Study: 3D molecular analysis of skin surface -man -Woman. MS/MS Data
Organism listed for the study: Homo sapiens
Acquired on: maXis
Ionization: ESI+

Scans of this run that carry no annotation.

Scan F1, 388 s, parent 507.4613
m/z,intensità
429.3176,10000
505.8593,4487
236.9751,4409
458.9575,4017
173.1508,3936
158.0238,3858
336.1586,3858
496.8205,3858
288.9257,3780
341.1784,3700
430.3250,3622
442.1583,3544
463.6710,3463
311.2891,3307

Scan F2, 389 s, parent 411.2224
m/z,intensità
335.1929,10000
135.0113,8380
326.8205,7793
407.8147,7207
348.9399,6616
371.1659,6616
408.3171,6322
231.1705,5736
276.9257,5587
260.8916,5145
372.1635,5145
381.9376,5000
393.9404,5000
409.2061,5000

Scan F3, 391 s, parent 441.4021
m/z,intensità
288.9261,10000
429.7549,9320
439.2672,8475
173.0804,7115
438.1893,7115
438.4309,6779
360.9156,6611
400.2445,6439
439.7525,6439
333.2036,6271
289.1054,5931
340.1874,5422
395.0274,5422
372.9010,5254

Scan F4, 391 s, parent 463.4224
m/z,intensità
282.9980,10000
353.1675,9780
442.1841,9780
461.3061,9780
436.2839,9559
461.1688,9559
321.2551,9111
419.1712,8891
463.4190,8891
438.8935,8670
286.8500,8442
425.2298,8222
208.9733,7113
339.2047,7113

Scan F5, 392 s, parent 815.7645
m/z,intensità
270.9853,10000
294.9398,10000
475.9232,9806
702.2081,9219
186.0598,8826
233.0653,8433
583.2886,8239
724.3336,8041
730.4122,8041
514.1411,7847
128.9591,7648
647.2563,7648
765.4691,7648
690.3694,7454

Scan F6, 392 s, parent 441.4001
m/z,intensità
439.2633,10000
371.1742,7055
168.1533,5901
173.0779,5901
361.2484,5385
372.0218,4873
374.9672,4873
374.9402,4744
384.8754,4744
298.7929,4618
210.1225,4231
292.7944,4231
422.8291,4231
355.2420,4104

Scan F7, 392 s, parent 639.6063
m/z,intensità
637.9912,10000
637.0367,9466
626.5099,8517
591.7377,8379
267.0335,7841
538.9897,7841
134.9998,7569
199.1235,7436
163.0329,6892
325.1791,6892
246.0282,6354
479.9248,6354
127.0413,5948
236.8285,5948

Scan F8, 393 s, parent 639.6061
m/z,intensità
303.1490,10000
553.2946,9594
555.2969,7840
636.8564,7840
332.3981,7569
462.1953,7163
276.1454,6757
513.2666,6622
259.1147,6486
375.1949,6486
126.0700,6083
486.2836,6083
589.1709,6083
271.0379,5948

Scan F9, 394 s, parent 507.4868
m/z,intensità
449.7929,10000
309.2801,6997
369.9335,6573
211.0610,6430
428.4117,6287
467.8071,6287
167.1127,6143
301.6924,6143
332.9425,6143
485.7880,6143
445.7773,6000
205.8703,5857
439.1357,5857
452.0500,5857

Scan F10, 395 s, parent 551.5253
m/z,intensità
140.0817,10000
465.2380,9331
466.3147,6220
480.2693,5555
249.0207,5331
391.2605,5110
125.1023,4890
543.0066,4890
186.0815,4665
346.8695,4445
479.2626,4331
353.0667,4000
302.9099,3888
132.9893,3778

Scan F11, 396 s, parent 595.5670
m/z,intensità
377.2126,10000
328.1492,8359
268.9713,7674
127.0368,7125
399.0075,7125
112.0517,6848
126.0632,6305
139.0732,6163
356.8749,6163
508.2613,6163
509.2874,6163
517.2719,6163
155.0618,6027
482.0540,6027

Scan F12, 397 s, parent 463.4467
m/z,intensità
171.8419,10000
135.0021,6494
383.4012,6105
461.8985,5976
377.1971,5715
405.9687,5587
416.9580,5325
407.1080,4805
183.0972,4677
383.1558,4546
442.2760,4285
443.2292,3895
216.9751,3767
461.3011,3767
